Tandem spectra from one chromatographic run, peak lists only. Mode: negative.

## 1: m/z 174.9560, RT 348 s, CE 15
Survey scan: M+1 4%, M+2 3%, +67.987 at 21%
| m/z | rel. int. |
|---|---|
| 86.9760 | 56 |
| 90.9693 | 94 |
| 132.9033 | 46 |
| 132.9708 | 26 |
| 144.9460 | 100 |

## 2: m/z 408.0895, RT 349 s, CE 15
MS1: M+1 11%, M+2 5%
| m/z | rel. int. |
|---|---|
| 99.0583 | 42 |
| 121.9881 | 51 |
| 128.0348 | 100 |
| 159.9192 | 53 |
| 162.1463 | 36 |
| 172.8602 | 41 |
| 205.8720 | 47 |
| 206.8509 | 37 |
| 226.8788 | 40 |
| 263.1219 | 40 |
| 276.1869 | 42 |
| 295.0643 | 43 |
| 296.0858 | 57 |
| 296.0945 | 59 |
| 296.7782 | 81 |
| 314.0956 | 44 |
| 332.6836 | 36 |
| 334.9877 | 44 |

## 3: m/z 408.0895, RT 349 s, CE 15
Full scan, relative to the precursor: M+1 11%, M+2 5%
| m/z | rel. int. |
|---|---|
| 123.0583 | 55 |
| 143.0472 | 74 |
| 156.9669 | 46 |
| 165.0687 | 83 |
| 170.0480 | 66 |
| 176.0683 | 57 |
| 182.0293 | 51 |
| 207.8938 | 54 |
| 210.0913 | 74 |
| 237.0412 | 78 |
| 237.0931 | 100 |
| 264.8541 | 75 |
| 269.0663 | 60 |
| 270.1091 | 40 |
| 287.0352 | 42 |
| 287.8286 | 46 |
| 304.2045 | 63 |
| 314.0986 | 37 |

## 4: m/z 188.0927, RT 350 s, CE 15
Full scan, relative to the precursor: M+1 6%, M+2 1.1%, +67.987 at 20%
| m/z | rel. int. |
|---|---|
| 66.0441 | 43 |
| 76.9256 | 100 |
| 87.9381 | 70 |
| 96.0073 | 63 |
| 116.0717 | 36 |
| 125.8830 | 30 |
| 129.1555 | 76 |
| 130.8931 | 98 |
| 140.1537 | 24 |
| 142.9548 | 68 |
| 151.0549 | 35 |
| 157.0700 | 63 |
| 167.9573 | 36 |
| 169.0755 | 59 |
| 176.1135 | 27 |

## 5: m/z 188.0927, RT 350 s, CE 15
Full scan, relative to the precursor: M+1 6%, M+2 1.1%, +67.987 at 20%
| m/z | rel. int. |
|---|---|
| 131.2626 | 100 |

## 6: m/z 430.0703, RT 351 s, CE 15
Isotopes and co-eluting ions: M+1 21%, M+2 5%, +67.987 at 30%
| m/z | rel. int. |
|---|---|
| 79.0729 | 75 |
| 82.0301 | 33 |
| 124.1051 | 24 |
| 142.9565 | 27 |
| 150.0190 | 30 |
| 153.0296 | 27 |
| 191.0432 | 43 |
| 194.1266 | 31 |
| 220.9200 | 37 |
| 221.0105 | 26 |
| 276.0601 | 31 |
| 300.1906 | 25 |
| 325.0647 | 29 |
| 336.0760 | 30 |
| 337.0819 | 56 |
| 350.3414 | 43 |
| 377.3824 | 29 |
| 430.0734 | 100 |

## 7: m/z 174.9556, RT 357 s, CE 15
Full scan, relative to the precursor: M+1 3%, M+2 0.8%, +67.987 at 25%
| m/z | rel. int. |
|---|---|
| 86.9748 | 100 |
| 130.9648 | 58 |

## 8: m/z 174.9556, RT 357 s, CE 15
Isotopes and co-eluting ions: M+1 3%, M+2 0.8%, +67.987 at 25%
| m/z | rel. int. |
|---|---|
| 118.9655 | 31 |
| 120.0512 | 100 |
| 139.9356 | 40 |

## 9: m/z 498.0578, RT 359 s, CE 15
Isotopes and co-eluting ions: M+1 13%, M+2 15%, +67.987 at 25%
| m/z | rel. int. |
|---|---|
| 56.9087 | 32 |
| 112.0409 | 21 |
| 150.0166 | 27 |
| 158.9780 | 23 |
| 166.0503 | 20 |
| 191.0432 | 37 |
| 209.0523 | 32 |
| 223.0732 | 22 |
| 292.0920 | 52 |
| 299.7699 | 18 |
| 313.0142 | 22 |
| 336.0813 | 37 |
| 358.0660 | 35 |
| 430.0699 | 100 |
| 431.0741 | 33 |
| 431.0874 | 18 |
| 457.2424 | 25 |
| 476.4683 | 32 |

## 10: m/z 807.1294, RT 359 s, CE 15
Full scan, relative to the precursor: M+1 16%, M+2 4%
| m/z | rel. int. |
|---|---|
| 78.9590 | 5 |
| 211.0025 | 4 |
| 294.9388 | 4 |
| 312.9472 | 6 |
| 346.0546 | 9 |
| 347.0623 | 5 |
| 354.9554 | 4 |
| 448.0030 | 33 |
| 461.0790 | 3 |
| 490.0119 | 100 |
| 491.0150 | 21 |
| 550.0226 | 3 |
| 550.0311 | 8 |
| 551.0383 | 3 |
| 612.0918 | 3 |
| 612.2297 | 4 |
| 792.7863 | 4 |
| 807.1307 | 22 |

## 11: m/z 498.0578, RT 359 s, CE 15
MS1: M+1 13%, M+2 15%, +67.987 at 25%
| m/z | rel. int. |
|---|---|
| 89.0255 | 8 |
| 96.0085 | 9 |
| 127.0450 | 13 |
| 150.0163 | 12 |
| 177.0626 | 8 |
| 223.0668 | 16 |
| 223.0722 | 8 |
| 236.0654 | 13 |
| 248.9717 | 9 |
| 292.0941 | 10 |
| 336.0807 | 32 |
| 427.2437 | 18 |
| 430.0709 | 100 |
| 431.0737 | 32 |
| 457.2461 | 10 |
| 458.2451 | 9 |
| 467.2977 | 10 |
| 470.2546 | 14 |

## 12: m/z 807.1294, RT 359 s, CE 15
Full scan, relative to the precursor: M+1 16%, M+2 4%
| m/z | rel. int. |
|---|---|
| 78.9591 | 7 |
| 240.9291 | 9 |
| 282.9390 | 6 |
| 312.9512 | 10 |
| 313.9532 | 3 |
| 346.0561 | 5 |
| 429.9872 | 4 |
| 448.0018 | 20 |
| 449.0040 | 3 |
| 461.0827 | 6 |
| 490.0143 | 100 |
| 491.0137 | 20 |
| 491.0222 | 8 |
| 545.2141 | 3 |
| 550.0323 | 11 |
| 551.0356 | 4 |
| 552.0434 | 3 |
| 807.1306 | 27 |

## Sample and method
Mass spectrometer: Waters SYNAPT G2-S
